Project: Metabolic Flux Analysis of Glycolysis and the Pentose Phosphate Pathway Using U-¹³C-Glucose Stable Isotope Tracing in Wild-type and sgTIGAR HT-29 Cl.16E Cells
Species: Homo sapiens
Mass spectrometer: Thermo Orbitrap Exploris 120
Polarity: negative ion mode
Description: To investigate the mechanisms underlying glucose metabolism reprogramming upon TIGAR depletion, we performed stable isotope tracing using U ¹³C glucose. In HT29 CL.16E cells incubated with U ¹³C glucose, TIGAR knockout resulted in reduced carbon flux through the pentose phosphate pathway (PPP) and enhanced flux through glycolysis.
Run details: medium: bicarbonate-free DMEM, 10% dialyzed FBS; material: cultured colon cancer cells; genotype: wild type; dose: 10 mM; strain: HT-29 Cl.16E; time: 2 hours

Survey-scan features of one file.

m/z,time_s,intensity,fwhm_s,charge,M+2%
1026.009,261,1.1e6,6,1,-
283.029,261,7.1e5,10,-,-
634.021,261,4.9e5,2,-,-
606.978,261,4.5e5,4,-,-
82.003,261,4.0e5,4,-,-
130.087,262,4.4e5,61,-,-
492.990,262,1.4e6,15,-,-
209.004,262,5.2e5,2,-,-
423.112,262,7.6e5,3,-,-
198.976,262,6.5e5,2,-,-
427.019,263,1.2e6,8,-,-
862.004,263,1.1e6,10,-,-
914.986,263,5.9e5,4,-,-
634.056,263,3.4e5,1,-,-
741.004,263,3.3e5,5,-,-
813.015,263,1.3e6,9,-,-
485.003,263,9.9e5,15,-,-
74.025,263,6.5e5,3,-,-
1015.032,263,4.2e5,3,-,-
568.010,263,3.9e5,4,-,-
780.001,263,7.9e5,6,-,-
387.044,263,7.7e5,2,-,-
305.012,263,6.9e5,6,-,-
241.093,263,5.0e5,2,-,-
85.004,263,3.6e5,2,-,-
510.025,263,3.5e5,4,-,-
100.335,263,2.3e5,3,-,-
591.025,263,8.0e5,8,-,-
97.672,263,4.4e5,4,-,-
342.112,263,4.0e5,2,-,-
328.045,263,3.0e5,5,-,-
447.035,264,6.7e5,12,-,-
823.008,264,5.2e5,2,-,-
821.504,264,4.2e5,5,-,-
201.058,264,2.7e5,4,-,-
780.502,264,4.9e5,2,-,-
305.039,264,2.1e5,4,-,-
862.505,264,8.6e5,3,-,-
791.982,264,7.9e5,6,2,-
985.510,264,5.1e5,5,-,-
996.989,264,4.6e5,6,-,-
903.507,264,4.2e5,5,-,-
956.489,264,3.5e5,4,-,-
411.991,264,2.8e5,3,-,-
202.026,264,2.7e5,8,-,-
1038.493,264,2.7e5,2,-,-
231.049,264,2.2e5,1,-,-
915.488,265,5.6e5,4,-,-
945.009,265,3.1e5,4,-,-
961.001,265,2.2e5,3,-,-
951.994,265,2.1e5,1,-,-
668.977,265,3.3e5,4,-,-
128.035,265,3.1e5,5,-,-
149.046,265,2.5e5,2,-,-
141.021,265,1.4e6,5,-,-
1008.970,265,8.2e5,8,-,-
574.054,265,6.4e5,6,1,-
977.022,265,5.7e5,9,-,-
249.016,265,3.8e5,5,-,-
633.069,265,3.3e5,4,-,-
209.004,265,3.0e5,5,-,-
860.995,265,2.6e5,7,-,-
850.023,265,2.5e5,1,-,-
552.022,265,2.4e5,3,-,-
910.993,265,2.4e5,2,-,-
832.983,266,7.2e5,7,-,-
873.985,266,5.8e5,6,-,-
709.979,266,4.2e5,7,-,-
739.502,266,2.3e5,5,-,-
463.012,266,2.1e5,4,-,-
156.991,266,2.0e5,4,-,-
141.131,266,1.9e5,5,-,-
611.041,266,1.9e5,4,-,-
492.051,266,8.0e5,4,-,-
955.988,266,7.1e5,5,-,-
656.057,266,6.2e5,6,-,-
1003.051,266,1.9e5,3,-,-
820.063,266,4.6e5,5,-,-
1009.471,266,3.0e5,3,2,-
112.922,266,2.4e5,10,-,-
938.082,266,1.8e5,5,-,-
247.045,266,1.8e5,5,-,-
863.006,266,1.7e5,4,-,-
738.060,266,5.9e5,6,-,-
967.968,266,4.8e5,4,-,-
885.965,266,4.5e5,2,2,-
718.013,266,4.2e5,9,-,-
874.486,266,4.0e5,2,-,-
918.979,266,2.6e5,5,-,-
305.007,266,2.5e5,3,-,-
259.091,266,2.1e5,3,-,-
410.048,267,4.3e5,6,-,-
141.022,267,3.2e5,2,-,-
223.013,267,2.6e5,4,-,-
590.968,267,2.3e5,6,-,-
797.017,267,1.9e5,3,-,-
141.022,267,6.9e5,8,-,-
902.066,267,2.4e5,3,-,-
387.009,267,3.8e5,3,-,-
469.007,267,2.8e5,3,-,-
758.967,267,1.7e5,4,-,-
750.980,267,6.6e5,5,-,-
778.992,267,3.8e5,6,-,-
696.989,267,2.7e5,6,-,-
800.016,267,2.2e5,6,-,-
844.964,268,6.3e5,5,-,-
672.970,268,3.3e5,8,-,-
927.468,268,2.8e5,4,-,-
1000.982,268,2.0e5,4,-,-
896.022,268,1.8e5,3,-,-
882.018,268,1.7e5,2,-,-
201.025,268,1.4e6,9,-,-
217.003,268,5.9e5,10,-,-
472.004,268,5.2e5,11,-,-
651.009,268,2.2e5,6,-,-
733.013,268,2.0e5,4,-,-
852.951,268,2.0e5,2,-,-
1049.972,268,1.7e5,2,-,-
926.967,268,7.7e5,7,-,-
762.961,268,3.1e5,8,-,-
751.482,268,2.6e5,6,2,-
897.947,268,2.3e5,4,-,-
845.465,268,2.0e5,4,-,-
815.943,268,1.7e5,3,-,-
975.955,268,1.7e5,4,-,-
143.022,269,1.1e6,2,-,-
803.962,269,3.8e5,3,-,-
938.947,269,3.0e5,4,-,-
1032.931,269,2.8e5,4,-,-
1020.950,269,2.3e5,5,-,-
950.928,269,2.1e5,2,-,-
840.971,269,2.2e5,2,-,-
390.001,269,7.2e5,6,-,-
979.948,269,2.2e5,5,2,-
423.112,269,2.1e5,3,-,-
614.986,269,2.0e5,7,-,-
799.969,269,2.0e5,5,-,-
721.960,269,1.8e5,4,-,-
754.973,269,3.6e5,7,-,-
836.976,269,2.9e5,7,-,-
881.972,269,2.0e5,3,-,-
922.973,269,1.9e5,5,-,-
960.964,269,1.9e5,2,-,-
143.991,270,1.6e6,1,-,-
225.994,270,5.8e5,8,-,-
680.957,270,1.8e5,2,-,-
443.141,270,1.8e5,3,-,-
927.970,270,1.8e5,5,-,-
201.025,270,1.3e6,3,-,-
307.998,270,6.0e5,8,-,-
141.023,270,2.6e5,1,-,-
156.028,270,1.7e6,1,-,-
894.055,270,1.8e5,1,1,-
195.051,271,1.5e6,1,-,-
730.049,271,9.5e5,2,1,15
812.053,271,3.8e5,2,-,-
76.031,271,3.4e5,1,-,-
158.034,271,2.4e5,1,-,-
664.020,271,2.1e5,2,-,-
1000.019,271,1.8e5,2,-,-
662.061,271,1.7e5,1,-,-
648.046,271,1.4e6,2,1,13
918.016,271,2.4e5,2,-,-
238.031,271,1.5e6,2,1,10
672.007,271,5.6e5,2,-,-
754.011,271,5.2e5,2,1,-
836.014,271,3.9e5,2,1,-
745.060,271,3.3e5,2,1,19
590.004,271,3.2e5,2,-,-
416.053,271,2.8e5,3,-,-
335.148,271,2.0e5,7,-,-
119.017,272,1.1e6,4,-,-
185.054,272,7.8e5,1,-,-
663.057,272,5.1e5,2,1,21
173.045,272,3.9e5,1,-,-
769.022,272,3.1e5,2,-,-
259.091,272,3.0e5,4,-,-
334.050,272,2.9e5,3,-,-
298.130,272,2.6e5,5,-,-
85.029,272,2.5e5,4,-,-
498.056,272,2.2e5,4,-,-
524.033,272,2.1e5,2,-,-
130.051,272,2.0e5,4,-,-
851.024,272,2.0e5,1,1,-
178.984,272,1.8e5,2,-,-
866.035,272,1.7e5,2,-,-
417.048,272,8.2e5,2,1,-
335.045,272,6.6e5,2,1,16
581.054,272,6.5e5,2,1,16
499.051,272,6.5e5,2,1,18
687.018,272,3.6e5,2,-,-
173.018,272,2.8e5,1,-,-
605.015,272,1.8e5,1,-,-
229.081,272,4.1e5,2,-,-
261.053,272,4.1e5,2,1,-
253.042,272,3.2e5,2,-,-
432.059,272,2.3e5,2,-,-
124.007,272,2.1e5,6,-,-
760.071,272,1.9e5,2,-,-
784.032,272,1.9e5,2,-,-
702.029,272,1.8e5,2,-,-
131.983,272,1.8e5,2,-,-
185.054,272,1.8e6,1,1,11
159.002,272,1.7e6,2,-,-
221.031,272,1.3e6,2,1,41
203.029,272,1.2e6,4,-,-
170.043,272,1.1e6,2,-,-
146.966,272,8.3e5,2,-,-
179.056,272,3.8e5,5,-,-
678.068,272,3.1e5,2,-,-
596.065,272,2.7e5,2,-,-
514.062,272,2.2e5,2,-,-
92.034,272,2.1e5,7,-,-
199.070,272,1.9e5,2,-,-
196.994,273,1.0e6,2,-,-
251.076,273,7.4e5,2,-,-
178.984,273,5.4e5,2,-,-
152.996,273,3.8e5,2,-,-
342.057,273,2.3e5,1,-,-
431.064,273,2.1e5,2,-,-
251.063,273,1.3e6,2,-,-
170.043,273,1.1e6,3,-,-
154.947,273,6.9e5,2,-,-
89.024,273,6.8e5,11,-,-
172.958,273,4.2e5,3,-,-
75.009,273,3.1e5,4,-,-
248.053,273,2.9e5,2,-,-
327.046,273,1.8e5,3,-,-
165.040,273,1.6e6,5,-,-
135.030,273,6.1e5,4,-,-
134.047,273,4.1e5,28,-,-
177.040,273,2.9e5,3,-,-
148.072,273,2.8e5,2,-,-
324.079,273,2.5e5,2,-,-
243.073,273,2.1e5,1,-,-
200.068,273,2.0e5,2,-,-
410.127,273,2.0e5,1,-,-
510.067,273,2.0e5,2,-,-
211.001,273,1.9e6,3,-,-
293.004,273,3.6e5,3,-,-
428.064,273,3.6e5,2,-,-
488.085,273,3.5e5,2,-,-
83.025,273,3.3e5,10,-,-
406.082,273,3.3e5,2,-,-
332.090,273,3.3e5,2,-,-
570.088,273,2.8e5,2,-,-
652.091,273,2.3e5,2,-,-
298.102,273,1.7e5,2,-,-
167.044,274,1.9e6,1,-,-
203.021,274,7.5e5,4,-,-
212.029,274,7.3e5,4,-,-
487.178,274,7.1e5,3,1,-
329.087,274,6.1e5,3,-,-
257.076,274,5.7e5,2,-,-
295.102,274,5.1e5,3,-,-
363.102,274,4.2e5,2,-,-
137.036,274,3.9e5,6,-,-
303.081,274,3.7e5,3,-,-
499.218,274,3.5e5,4,-,-
413.094,274,2.8e5,2,-,-
369.122,274,2.7e5,2,-,-
269.088,274,2.6e5,2,-,-
333.092,274,2.4e5,4,-,-
71.014,274,1.8e5,2,-,-
86.025,274,1.8e5,3,-,-
249.047,274,9.0e5,4,-,-
78.279,274,2.2e5,2,-,-
202.074,274,2.1e5,4,-,-
492.130,274,1.7e5,2,-,-
314.110,274,1.9e6,3,-,-
146.059,274,1.0e6,4,-,-
231.037,274,3.6e5,4,-,-
168.989,274,3.3e5,36,-,-
574.133,274,3.1e5,2,-,-
656.136,274,2.2e5,2,-,-
738.139,274,2.2e5,2,-,-
99.056,274,2.1e5,4,-,-
560.125,274,1.9e5,3,-,-
72.009,274,1.8e5,5,-,-
563.167,274,1.3e6,2,1,-
101.072,274,1.0e6,2,-,-
309.068,274,8.3e5,4,-,-
149.075,274,5.4e5,2,-,-
82.030,274,2.7e5,4,-,-
395.116,275,1.7e6,3,1,6
477.119,275,1.1e6,3,1,10
645.170,275,9.5e5,2,1,9
731.218,275,6.2e5,2,-,-
649.215,275,6.2e5,2,1,-
817.266,275,3.6e5,2,-,-
753.200,275,2.0e5,2,-,-
150.017,275,1.9e5,3,-,-
981.272,275,1.9e5,2,-,-
503.146,275,1.7e5,2,-,-
317.126,275,8.6e5,3,1,-
84.045,275,7.9e5,3,-,-
125.036,275,5.9e5,3,-,-
813.221,275,4.5e5,2,1,-
203.082,275,4.2e5,3,-,-
585.149,275,3.4e5,2,-,-
357.077,275,2.3e5,3,-,-
899.269,275,2.2e5,2,-,-
559.122,275,9.4e5,3,-,-
727.173,275,5.7e5,2,1,-
499.101,275,5.6e5,3,-,-
335.095,275,5.2e5,2,-,-
915.140,275,1.8e5,3,-,-
439.080,275,1.8e5,3,-,-
85.004,276,6.0e5,2,-,-
331.050,276,5.8e5,5,-,-
232.047,276,4.9e5,2,-,-
723.128,276,4.6e5,3,1,-
809.176,276,4.3e5,2,1,-
581.104,276,4.3e5,3,-,-
417.098,276,3.2e5,3,-,-
895.224,276,2.9e5,2,-,-
667.152,276,2.8e5,3,-,-
205.018,276,2.5e5,4,-,-
98.025,276,1.9e5,5,-,-
891.179,276,1.9e5,3,-,-
641.125,276,6.7e5,3,1,-
555.077,276,6.4e5,4,1,-
637.080,276,5.0e5,4,1,-
805.131,276,3.7e5,2,-,-
747.089,276,2.2e5,2,-,-
911.096,276,1.9e5,2,-,-
391.071,276,8.7e5,4,-,-
413.053,276,8.4e5,5,1,-
473.074,276,6.6e5,5,-,-
663.107,276,3.1e5,2,-,-
495.056,276,5.3e5,4,1,-
112.052,277,5.6e5,1,-,-
577.059,277,4.2e5,3,1,-
825.048,277,2.7e5,3,1,-
221.031,277,2.5e5,2,-,-
659.062,277,2.3e5,4,1,-
829.093,277,2.1e5,3,-,-
719.083,277,3.5e5,3,1,-
661.042,277,1.7e5,4,-,-
201.026,277,1.0e6,6,-,-
743.045,277,3.8e5,3,-,-
683.024,277,2.3e5,3,-,-
280.029,277,2.1e5,4,-,-
907.051,277,1.7e5,3,-,-
765.027,277,1.9e5,3,-,-
112.052,278,5.2e5,2,-,-
260.023,278,1.8e5,2,-,-
633.035,278,7.6e5,4,-,-
427.019,278,2.7e5,3,-,-
552.036,278,1.8e5,4,-,-
143.991,278,5.1e5,4,-,-
116.929,278,4.3e5,4,-,-
116.973,278,3.6e5,5,-,-
715.038,278,3.0e5,4,1,-
672.971,278,2.2e5,3,-,-
194.906,278,1.9e5,3,-,-
469.029,279,1.3e6,4,1,-
656.997,279,7.3e5,4,1,5
739.000,279,5.8e5,3,1,-
574.994,279,5.6e5,4,1,-
492.990,279,3.6e5,3,-,-
345.015,279,3.4e5,4,1,-
509.022,279,3.0e5,4,-,-
903.006,279,2.0e5,3,-,-
551.032,279,1.1e6,4,-,-
821.003,279,3.2e5,3,1,-
88.040,279,4.5e5,13,-,-
410.987,279,4.2e5,4,1,-
85.004,279,4.0e5,6,-,-
172.958,279,3.8e5,5,-,-
196.994,279,2.4e5,5,-,-
239.040,280,1.6e6,3,1,-
154.947,280,6.0e5,5,-,-
137.036,280,5.6e5,1,-,-
104.035,280,2.5e5,2,-,-
203.023,280,1.8e5,11,-,-
750.979,280,1.7e5,2,-,-
322.113,280,4.5e5,2,1,-
378.152,280,2.5e5,2,-,-
832.097,280,2.1e5,2,-,-
115.042,280,2.1e5,1,-,-
170.057,280,6.6e5,3,-,-
119.017,280,4.4e5,3,-,-
563.011,280,3.9e5,2,-,-
75.009,280,3.5e5,4,-,-
286.102,280,3.2e5,2,-,-
176.044,280,2.2e5,3,-,-
177.040,280,2.1e5,3,-,-
110.072,280,2.1e5,4,-,-
155.059,280,1.9e5,4,-,-
135.030,280,7.7e5,4,-,-
481.008,280,3.9e5,3,-,-
116.026,280,3.0e5,1,-,-
645.014,280,2.2e5,2,1,-
726.132,280,1.9e5,2,-,-
141.013,280,1.8e5,3,-,-
127.051,281,1.5e6,2,-,-
480.123,281,8.3e5,3,1,-
562.126,281,5.7e5,2,1,-
319.091,281,4.8e5,2,-,-
